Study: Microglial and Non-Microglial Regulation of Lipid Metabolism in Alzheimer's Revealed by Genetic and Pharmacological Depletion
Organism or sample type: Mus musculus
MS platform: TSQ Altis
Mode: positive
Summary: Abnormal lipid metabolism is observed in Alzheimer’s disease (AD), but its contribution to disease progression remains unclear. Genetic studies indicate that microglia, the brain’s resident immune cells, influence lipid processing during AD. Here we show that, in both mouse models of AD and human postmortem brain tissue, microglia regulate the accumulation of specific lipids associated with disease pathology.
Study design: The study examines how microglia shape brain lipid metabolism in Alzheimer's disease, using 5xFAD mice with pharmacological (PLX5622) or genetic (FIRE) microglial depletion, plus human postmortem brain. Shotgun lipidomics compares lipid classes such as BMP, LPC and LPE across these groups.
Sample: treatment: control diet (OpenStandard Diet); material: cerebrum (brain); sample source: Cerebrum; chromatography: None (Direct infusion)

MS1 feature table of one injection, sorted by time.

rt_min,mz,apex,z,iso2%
0.08,577.0,6.7e5,-,-
0.08,597.6,4.6e5,-,-
0.17,598.9,3.0e5,-,-
0.17,553.1,2.7e5,-,-
0.18,593.0,3.7e5,-,-
0.22,510.7,2.7e5,-,-
0.27,627.5,3.0e5,-,-
0.28,914.1,2.6e5,-,-
0.32,722.1,2.6e5,-,-
0.40,558.8,3.1e5,-,-
0.42,728.5,2.6e5,-,-
0.50,559.7,3.1e5,-,-
0.50,553.2,2.8e5,-,-
0.55,582.8,9.2e5,-,-
0.55,909.4,3.7e5,-,-
0.58,572.6,2.9e5,-,-
0.60,722.4,1.4e6,-,-
0.60,721.2,4.2e5,-,-
0.60,885.8,4.0e5,-,-
0.62,601.5,6.0e5,-,-
0.63,628.5,4.0e5,-,-
0.63,824.6,3.8e5,-,-
0.63,982.5,3.7e5,-,-
0.63,529.0,3.7e5,-,-
0.63,532.3,2.6e5,-,-
0.65,723.6,1.7e6,1,-
0.67,729.4,4.7e5,-,-
0.67,730.1,4.3e5,-,-
0.68,669.4,2.3e6,-,-
0.70,710.4,4.0e5,-,-
0.70,691.0,3.0e5,-,-
0.72,869.7,4.1e5,-,-
0.72,711.5,4.0e5,-,-
0.72,974.7,4.0e5,-,-
0.72,584.3,3.0e5,-,-
0.75,639.4,4.2e5,-,-
0.75,868.0,2.9e5,1,-
0.75,638.5,2.6e5,-,-
0.77,866.5,5.2e5,1,-
0.78,595.6,5.3e5,-,-
0.78,596.9,2.8e5,-,-
0.78,728.7,2.7e5,-,-
0.78,599.5,2.6e5,-,-
0.80,546.4,2.7e5,-,-
0.82,681.4,5.1e6,1,-
0.82,724.8,3.9e5,-,-
0.85,850.6,7.5e5,-,-
0.85,674.7,3.5e5,-,-
0.85,560.2,2.9e5,1,-
0.85,858.4,2.5e5,-,-
0.87,906.4,3.5e5,-,-
0.87,676.9,2.9e5,-,-
0.89,824.7,3.8e5,-,-
0.89,524.9,3.2e5,-,-
0.89,884.6,3.0e5,-,-
0.90,890.6,4.5e5,-,-
0.90,619.7,2.8e5,-,-
0.90,745.6,2.7e5,-,-
0.90,876.8,2.7e5,-,-
0.92,910.9,4.2e5,-,-
0.92,623.1,4.1e5,-,-
0.92,824.4,4.1e5,-,-
0.92,505.2,3.4e5,1,-
0.92,594.9,2.9e5,-,-
0.92,623.9,2.9e5,-,-
0.94,860.6,7.6e5,1,-
0.94,859.4,3.4e5,-,-
0.94,710.9,2.8e5,-,-
0.94,725.4,2.6e5,-,-
0.95,601.2,5.3e5,-,-
0.95,515.4,3.0e5,-,-
0.97,502.3,5.6e5,-,-
1.00,731.5,5.9e5,-,-
5.02,746.0,3.8e5,-,-
5.02,864.9,3.2e5,-,-
5.02,904.9,2.7e5,-,-
5.02,962.9,2.7e5,-,-
5.04,738.6,1.2e6,-,-
5.04,611.2,4.4e5,-,-
5.04,631.5,4.1e5,-,-
5.04,916.2,3.7e5,-,-
5.04,610.7,3.6e5,-,-
5.04,826.2,3.5e5,-,-
5.04,899.2,3.3e5,-,-
5.04,922.5,3.1e5,-,-
5.04,921.7,3.0e5,-,-
5.04,874.5,2.9e5,-,-
5.04,901.6,2.8e5,1,-
5.04,733.6,2.7e5,-,-
5.04,884.3,2.6e5,-,-
5.05,779.7,9.5e5,-,-
5.05,831.6,7.4e5,-,-
5.05,709.5,7.0e5,-,-
5.05,711.5,3.9e5,1,-
5.05,969.9,3.1e5,-,-
5.05,951.5,3.1e5,1,-
5.05,892.6,2.8e5,-,-
5.05,961.1,2.7e5,1,-
5.05,634.7,2.7e5,-,-
5.05,649.0,2.6e5,-,-
5.05,945.0,2.6e5,-,-
5.05,621.5,2.6e5,-,-
5.06,753.6,1.1e6,-,-
5.06,698.6,5.3e5,-,-
5.06,864.5,5.3e5,-,-
5.06,698.1,3.9e5,-,-
5.06,997.9,3.2e5,-,-
5.06,641.5,3.0e5,-,-
5.06,866.0,3.0e5,1,-
5.06,927.3,2.9e5,-,-
5.06,961.8,2.7e5,-,-
5.06,902.9,2.7e5,-,-
5.06,717.1,2.6e5,-,-
5.08,923.6,4.7e5,-,-
5.08,748.8,4.3e5,-,-
5.08,663.4,3.2e5,1,-
5.08,903.9,3.2e5,-,-
5.08,885.0,3.1e5,-,-
5.08,990.9,3.0e5,1,-
5.08,897.0,2.9e5,-,-
5.08,939.3,2.9e5,-,-
5.08,913.3,2.9e5,-,-
5.08,891.8,2.7e5,-,-
5.08,968.5,2.7e5,-,-
5.08,973.8,2.7e5,-,-
5.08,918.0,2.6e5,1,-
5.08,638.1,2.6e5,-,-
5.09,849.2,4.9e5,-,-
5.09,651.3,3.0e5,-,-
5.09,852.2,2.9e5,-,-
5.09,708.8,2.8e5,-,-
5.09,966.4,2.7e5,-,-
5.09,728.6,2.7e5,-,-
5.09,982.6,2.7e5,1,-
5.09,823.0,2.6e5,-,-
5.09,657.5,2.6e5,-,-
5.09,957.1,2.6e5,-,-
5.10,838.8,4.0e5,-,-
5.10,633.3,2.9e5,-,-
5.10,990.2,2.8e5,-,-
5.10,958.6,2.7e5,1,-
5.10,918.6,2.7e5,-,-
5.10,965.4,2.7e5,-,-
5.10,857.0,2.6e5,-,-
5.10,935.3,2.6e5,-,-
5.12,772.6,9.3e5,-,-
5.12,603.6,6.9e5,-,-
5.12,914.0,4.9e5,-,-
5.12,604.7,4.4e5,-,-
5.12,667.5,3.1e5,-,-
5.12,675.7,3.1e5,-,-
5.12,924.9,2.9e5,-,-
5.12,868.1,2.8e5,-,-
5.12,968.8,2.8e5,-,-
5.12,932.9,2.7e5,-,-
5.12,686.7,2.5e5,-,-
5.13,742.6,1.0e6,-,-
5.13,632.5,6.2e5,1,-
5.13,821.7,5.1e5,-,-
5.13,654.6,3.0e5,-,-
5.13,720.5,2.7e5,-,-
5.13,951.8,2.6e5,-,-
5.14,976.7,5.1e5,-,-
5.14,704.1,3.7e5,-,-
5.14,704.9,3.5e5,-,-
5.14,705.5,3.4e5,-,-
5.14,651.7,2.9e5,-,-
5.14,940.0,2.7e5,-,-
5.14,988.2,2.7e5,-,-
5.16,756.6,1.4e6,1,-
5.16,889.6,4.3e5,-,-
5.16,992.5,2.9e5,-,-
5.16,726.9,2.9e5,-,-
5.16,857.4,2.9e5,-,-
5.16,717.8,2.8e5,-,-
5.16,908.6,2.8e5,-,-
5.16,713.4,2.6e5,-,-
5.17,946.3,5.0e5,-,-
5.17,945.5,4.2e5,-,-
5.17,832.3,3.9e5,-,-
5.17,748.0,3.6e5,-,-
5.17,878.8,3.6e5,-,-
5.17,946.9,3.5e5,-,-
5.17,948.3,3.0e5,-,-
5.17,992.1,2.8e5,-,-
5.17,923.0,2.6e5,-,-
5.18,701.5,7.0e5,1,-
5.18,852.6,3.1e5,-,-
5.18,699.3,2.8e5,-,-
5.18,963.5,2.6e5,-,-
5.20,778.3,6.1e5,-,-
5.20,688.8,4.2e5,-,-
5.20,733.4,3.6e5,-,-
5.20,882.8,2.9e5,-,-
5.20,925.5,2.9e5,-,-
5.20,665.0,2.7e5,-,-
5.20,950.0,2.7e5,-,-
5.20,637.1,2.7e5,-,-
5.20,890.9,2.7e5,-,-
5.20,718.9,2.6e5,-,-
5.21,706.6,5.4e5,-,-
5.21,707.5,4.2e5,-,-
5.21,822.4,4.0e5,-,-
5.21,954.9,3.2e5,-,-
5.21,942.3,3.1e5,-,-
5.21,867.0,3.0e5,-,-
5.21,931.6,2.9e5,-,-
5.21,721.0,2.7e5,-,-
5.21,979.3,2.7e5,-,-
5.21,984.3,2.6e5,-,-
5.21,904.7,2.6e5,-,-
5.22,869.6,5.2e5,-,-
5.22,688.2,4.7e5,-,-
5.22,689.3,3.6e5,-,-
5.22,745.2,3.3e5,-,-
5.22,988.9,3.0e5,-,-
5.22,860.2,3.0e5,-,-
5.22,917.6,2.8e5,1,-
5.22,729.1,2.6e5,-,-
5.22,858.1,2.6e5,-,-
5.24,856.6,3.5e5,-,-
5.24,886.5,2.9e5,1,-
5.24,937.7,2.8e5,-,-
5.24,930.1,2.7e5,-,-
5.24,991.4,2.7e5,-,-
5.24,600.3,2.6e5,-,-
5.25,813.6,2.1e6,-,-
5.25,653.4,4.0e5,-,-
5.25,615.7,3.3e5,-,-
5.25,939.7,3.0e5,-,-
5.25,995.4,2.9e5,-,-
5.25,971.3,2.7e5,-,-
5.25,744.3,2.7e5,-,-
5.25,691.7,2.6e5,-,-
5.26,623.6,5.9e5,-,-
5.26,863.6,5.2e5,-,-
5.26,918.0,3.1e5,-,-
5.26,876.0,2.9e5,-,-
5.28,762.6,1.4e6,-,-
5.28,896.7,5.8e5,-,-
5.28,913.7,5.4e5,-,-
5.28,892.6,3.4e5,-,-
5.28,732.7,3.2e5,-,-
5.28,668.5,2.8e5,-,-
5.28,916.6,2.7e5,-,-
5.28,877.9,2.7e5,-,-
5.28,703.2,2.6e5,-,-
5.28,866.1,2.6e5,-,-
5.29,776.6,1.3e6,-,-
5.29,631.6,1.1e6,-,-
5.29,890.1,4.2e5,-,-
5.29,893.0,3.2e5,-,-
5.29,884.5,3.1e5,-,-
5.29,729.8,3.0e5,-,-
5.29,959.0,2.9e5,-,-
5.29,910.7,2.7e5,-,-
5.30,781.6,1.4e6,-,-
5.30,692.5,1.3e6,1,-
5.30,860.6,4.9e5,-,-
5.30,711.1,4.5e5,-,-
5.30,947.8,4.1e5,-,-
5.30,824.9,3.6e5,-,-
5.30,721.5,3.0e5,-,-
5.30,904.9,2.9e5,-,-
5.30,868.4,2.7e5,-,-
5.30,686.4,2.7e5,-,-
5.30,630.7,2.7e5,-,-
5.32,851.5,7.2e5,-,-
5.32,928.1,4.2e5,1,-
5.32,955.3,3.0e5,1,-
5.32,970.2,2.7e5,-,-
5.32,685.4,2.7e5,-,-
5.33,741.6,2.2e6,-,-
5.33,888.8,5.8e5,-,-
5.33,887.7,5.4e5,-,-
5.33,664.8,4.7e5,-,-
5.34,816.6,4.7e6,1,-
5.34,815.6,1.2e6,-,-
5.34,696.5,7.9e5,-,-
5.34,748.7,5.1e5,-,-
5.34,888.2,4.7e5,1,-
5.34,710.0,3.7e5,-,-
5.34,900.5,3.2e5,-,-
5.34,890.6,3.1e5,-,-
5.34,687.9,2.9e5,-,-
5.34,729.6,2.9e5,-,-
5.34,938.3,2.8e5,-,-
5.34,621.1,2.7e5,-,-
5.34,722.0,2.5e5,-,-
5.36,775.6,1.2e6,-,-
5.36,691.4,5.4e5,-,-
5.36,690.9,4.2e5,-,-
5.36,704.5,4.2e5,-,-
5.36,959.5,3.8e5,1,-
5.36,983.8,3.4e5,-,-
5.36,844.3,3.3e5,-,-
5.36,690.1,3.1e5,-,-
5.36,853.7,3.0e5,-,-
5.36,615.4,3.0e5,-,-
5.36,895.5,2.9e5,-,-
5.36,908.3,2.8e5,-,-
5.36,687.0,2.8e5,-,-
5.37,754.5,1.7e6,-,-
5.37,753.6,1.6e6,-,-
5.37,679.8,5.1e5,-,-
5.37,822.7,5.0e5,-,-
5.37,878.5,3.3e5,-,-
5.37,674.8,3.3e5,-,-
5.37,904.4,3.0e5,-,-
5.37,613.5,3.0e5,-,-
5.37,650.4,3.0e5,-,-
5.37,994.1,2.9e5,-,-
5.37,877.7,2.8e5,-,-
5.37,876.6,2.6e5,-,-
5.38,772.6,1.1e6,1,-
5.38,771.6,1.1e6,-,-
5.38,881.1,4.8e5,-,-
5.38,899.6,4.1e5,1,-
5.38,924.6,3.0e5,-,-
5.38,707.2,3.0e5,-,-
5.38,638.0,2.9e5,-,-
5.38,991.7,2.8e5,-,-
5.38,948.8,2.7e5,-,-
5.38,908.8,2.6e5,-,-
5.38,911.0,2.6e5,-,-
5.38,639.1,2.6e5,-,-
5.40,689.7,4.6e5,-,-
5.40,976.1,4.3e5,1,-
5.40,688.7,4.2e5,-,-
5.40,855.8,3.8e5,-,-
5.40,671.5,3.3e5,-,-
5.40,969.4,3.2e5,-,-
5.40,847.0,3.1e5,-,-
5.40,647.6,2.8e5,-,-
5.40,974.3,2.6e5,-,-
5.41,864.9,6.5e5,-,-
5.41,969.8,4.2e5,1,-
5.41,699.1,3.8e5,-,-
5.41,708.9,3.7e5,-,-
5.41,856.8,3.3e5,-,-
5.41,960.2,3.0e5,-,-
5.41,879.7,2.9e5,-,-
5.41,979.1,2.8e5,-,-
5.41,944.1,2.7e5,-,-
5.41,964.6,2.7e5,-,-
5.41,702.0,2.6e5,-,-
5.42,807.7,1.4e6,-,-
5.42,953.6,4.3e5,-,-
5.42,828.9,3.6e5,-,-
5.42,745.0,3.2e5,-,-
5.42,721.1,3.0e5,-,-
5.42,947.3,3.0e5,-,-
5.42,933.1,2.8e5,-,-
5.42,902.0,2.8e5,-,-
5.42,913.0,2.6e5,-,-
5.44,718.5,3.6e5,-,-
5.44,720.3,3.5e5,-,-
5.44,718.0,3.4e5,-,-
5.44,704.1,3.4e5,-,-
5.44,919.5,3.2e5,-,-
5.44,831.2,3.1e5,-,-
5.44,972.9,3.0e5,-,-
5.44,905.2,2.9e5,-,-
5.44,645.1,2.9e5,-,-
5.44,633.3,2.8e5,-,-
5.44,717.1,2.6e5,-,-
5.44,862.1,2.6e5,-,-
5.45,711.5,1.6e6,1,-
5.45,805.6,6.9e5,-,-
5.45,917.0,3.6e5,1,-
5.45,945.0,2.9e5,-,-
5.45,893.4,2.7e5,-,-
5.46,787.6,1.2e6,-,-
5.46,828.4,3.7e5,-,-
5.46,930.7,3.6e5,-,-
5.46,938.7,3.5e5,-,-
5.46,672.9,3.5e5,-,-
5.46,875.6,3.4e5,-,-
5.46,663.9,3.4e5,-,-
5.46,852.7,3.3e5,-,-
5.46,920.4,3.1e5,-,-
5.46,937.5,3.1e5,-,-
5.46,664.5,3.0e5,-,-
5.46,994.8,3.0e5,-,-
5.46,942.0,2.6e5,-,-
5.48,747.8,3.9e5,-,-
5.48,708.5,3.9e5,-,-
5.48,915.7,3.6e5,-,-
5.48,921.3,3.4e5,-,-
5.48,875.1,3.2e5,-,-
5.48,899.9,3.0e5,-,-
5.48,904.8,3.0e5,-,-
5.48,935.8,2.9e5,1,-
5.48,716.2,2.9e5,-,-
5.48,613.1,2.6e5,-,-
5.48,975.5,2.6e5,-,-
5.48,962.2,2.6e5,-,-
5.49,747.2,6.8e5,-,-
5.49,678.9,5.0e5,-,-
5.49,773.0,3.4e5,-,-
